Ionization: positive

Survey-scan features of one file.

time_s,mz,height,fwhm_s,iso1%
112,346.035,4.2e4,2,22
112,112.050,3.4e4,3,-
112,355.039,3.3e4,2,22
112,542.066,3.3e4,2,16
112,630.082,2.7e4,2,18
113,152.057,6.1e4,2,-
113,354.030,3.5e4,2,-
113,669.102,3.1e4,2,21
114,149.060,3.4e4,3,9
114,120.082,2.7e6,3,9
114,166.086,5.2e5,3,8
114,103.055,4.9e5,3,6
114,95.049,5.5e4,3,6
114,250.038,5.4e4,3,-
114,118.064,5.1e4,3,-
114,120.336,4.5e4,2,-
114,369.110,2.8e4,2,17
116,320.096,1.9e5,2,10
116,336.069,2.8e4,2,10
118,488.235,2.9e4,2,-
121,214.919,1.0e6,1,4
121,84.959,8.8e5,1,-
121,186.923,1.9e5,2,-
121,298.043,8.4e4,1,13
121,279.095,6.0e4,2,13
121,398.197,4.6e4,2,-
121,241.980,3.7e4,2,-
121,316.053,3.0e4,1,-
122,348.103,2.8e4,2,-
126,172.073,1.4e6,2,5
126,128.047,3.5e5,2,-
127,258.064,3.7e4,2,-
127,217.107,6.7e5,1,6
127,242.100,2.9e4,2,-
128,230.141,8.6e4,2,12
128,384.116,9.2e4,2,13
131,267.173,1.5e6,2,13
131,289.149,3.6e4,2,15
132,207.110,4.1e4,2,9
133,297.169,5.0e4,2,33
133,417.244,2.7e4,2,22
134,365.213,4.4e4,3,35
134,302.195,1.2e5,2,13
137,181.072,5.6e4,2,8
138,261.133,1.2e5,3,-
138,298.097,3.3e4,2,13
138,261.130,1.0e5,3,9
138,345.153,2.8e4,2,-
140,485.358,7.2e4,2,23
140,148.113,5.8e4,2,9
140,243.184,3.9e4,2,-
140,132.081,2.8e4,3,-
140,188.071,1.6e6,2,10
140,146.060,2.4e5,2,8
140,144.081,1.3e5,1,9
140,118.065,1.3e5,2,7
140,205.097,6.4e4,2,12
140,170.060,4.9e4,2,10
140,159.092,3.4e4,2,-
140,622.327,3.0e4,2,-
140,188.318,2.9e4,2,-
140,132.079,2.7e4,3,-
140,117.057,2.7e4,2,-
140,115.054,2.7e4,2,-
143,143.997,6.4e4,69,-
146,305.158,7.4e4,2,11
147,686.317,6.5e4,2,26
147,362.637,3.6e4,2,29
151,214.919,1.1e6,1,-
151,84.959,9.5e5,1,-
151,186.923,2.2e5,2,-
151,344.879,2.1e5,1,-
151,298.043,6.9e4,2,-
151,279.096,5.9e4,2,-
151,88.952,2.7e4,2,-
152,510.585,1.0e5,3,75
152,195.087,5.3e4,2,-
153,349.184,8.0e4,2,12
153,327.200,3.6e4,2,15
156,710.078,4.2e4,2,-
156,709.937,4.0e4,2,-
156,710.220,3.2e4,2,-
156,828.091,3.1e4,2,-
156,709.794,3.0e4,2,-
157,652.807,3.6e5,2,60
157,448.188,7.6e4,2,62
157,316.212,3.2e5,2,14
160,393.208,6.6e4,2,14
160,388.254,4.4e4,2,18
160,667.091,3.0e4,2,42
161,543.617,5.0e4,2,86
161,617.361,2.7e4,2,32
162,777.885,2.7e4,2,51
165,437.235,6.1e4,2,16
165,432.278,5.9e4,2,17
167,248.223,1.4e5,2,11
170,476.309,5.4e4,2,17
170,481.261,3.9e4,2,19
171,235.181,2.3e5,2,12
171,307.482,4.0e4,3,24
172,523.935,5.7e4,2,87
173,520.803,1.6e5,2,51
173,393.200,1.2e5,2,38
173,393.452,9.8e4,2,-
175,520.332,3.5e4,2,-
177,400.242,2.8e4,2,65
177,97.992,4.7e4,119,-
177,448.214,3.0e4,2,68
181,214.919,1.1e6,1,4
181,84.959,9.9e5,1,-
181,186.923,2.2e5,2,-
181,232.929,1.1e5,1,-
181,298.044,6.5e4,1,-
181,279.095,5.5e4,1,12
181,241.979,3.4e4,2,-
182,125.987,1.7e5,118,-
185,268.190,7.0e4,2,14
189,239.088,3.3e4,3,11
190,182.191,1.1e5,2,12
191,241.105,2.8e4,2,-
192,286.227,2.7e4,2,39
196,622.348,4.8e4,2,63
199,308.175,3.4e4,2,21
200,769.250,7.7e4,4,-
200,705.143,6.4e4,4,-
200,705.310,5.2e4,4,-
200,846.068,4.7e4,4,-
200,939.849,2.7e4,5,-
200,846.170,4.5e4,5,-
200,651.058,2.7e4,3,-
202,939.961,2.7e4,5,-
211,214.919,1.0e6,1,4
211,84.959,9.2e5,1,-
211,344.879,1.9e5,2,-
211,232.929,9.4e4,2,-
211,298.044,4.9e4,1,-
211,279.093,4.5e4,2,13
213,218.212,9.0e4,2,11
217,233.080,1.1e5,2,10
218,646.575,2.9e4,2,40
241,214.919,9.7e5,1,-
241,84.959,9.5e5,1,-
241,232.929,9.0e4,2,-
241,279.095,4.9e4,1,-
241,298.044,4.6e4,1,-
253,471.183,5.6e4,2,18
253,431.134,7.4e4,2,19
256,246.244,1.1e5,2,14
257,435.167,1.3e5,3,16
257,187.127,7.2e4,3,10
259,261.110,3.2e4,3,13
262,405.160,8.6e4,2,21
262,207.092,3.0e4,2,13
262,423.171,3.1e5,2,20
262,445.152,3.0e4,2,23
264,261.110,9.6e4,3,12
271,214.919,1.0e6,1,4
271,84.959,8.8e5,1,-
271,344.879,1.9e5,1,-
271,232.929,9.1e4,2,-
271,298.043,4.0e4,1,-
279,158.154,1.1e5,3,8
283,225.195,5.2e4,3,-
285,158.026,2.9e4,128,-
288,130.966,2.8e4,89,-
288,143.996,2.7e4,110,-
290,355.263,7.5e4,3,20
294,274.276,4.4e5,1,14
294,299.182,3.1e4,3,14
295,230.246,5.4e4,2,15
297,290.271,9.3e4,3,15
298,616.177,5.0e5,3,31
299,142.976,3.5e4,128,-
301,214.919,9.6e5,1,4
301,84.959,8.4e5,1,-
301,232.929,8.7e4,1,-
301,298.044,3.7e4,2,-
301,125.987,1.7e5,90,3
303,200.236,5.3e4,3,13
305,288.287,3.4e4,2,20
306,491.228,3.8e4,2,24
306,215.158,3.3e4,3,12
307,242.285,2.1e5,2,14
307,97.991,4.1e4,126,-
308,254.249,3.6e4,1,-
319,280.263,9.7e4,3,16
320,387.323,5.1e4,3,20
327,238.112,2.7e4,3,25
327,459.245,6.3e5,3,20
327,475.221,1.5e5,3,18
327,459.465,2.9e4,3,5
329,413.337,6.5e4,3,21
330,302.305,4.0e4,3,19
331,214.919,9.8e5,1,-
331,84.959,8.5e5,1,-
331,186.924,2.0e5,2,-
331,232.929,9.3e4,1,-
331,195.974,6.7e4,2,-
331,279.096,5.5e4,2,17
337,359.239,8.4e4,3,15
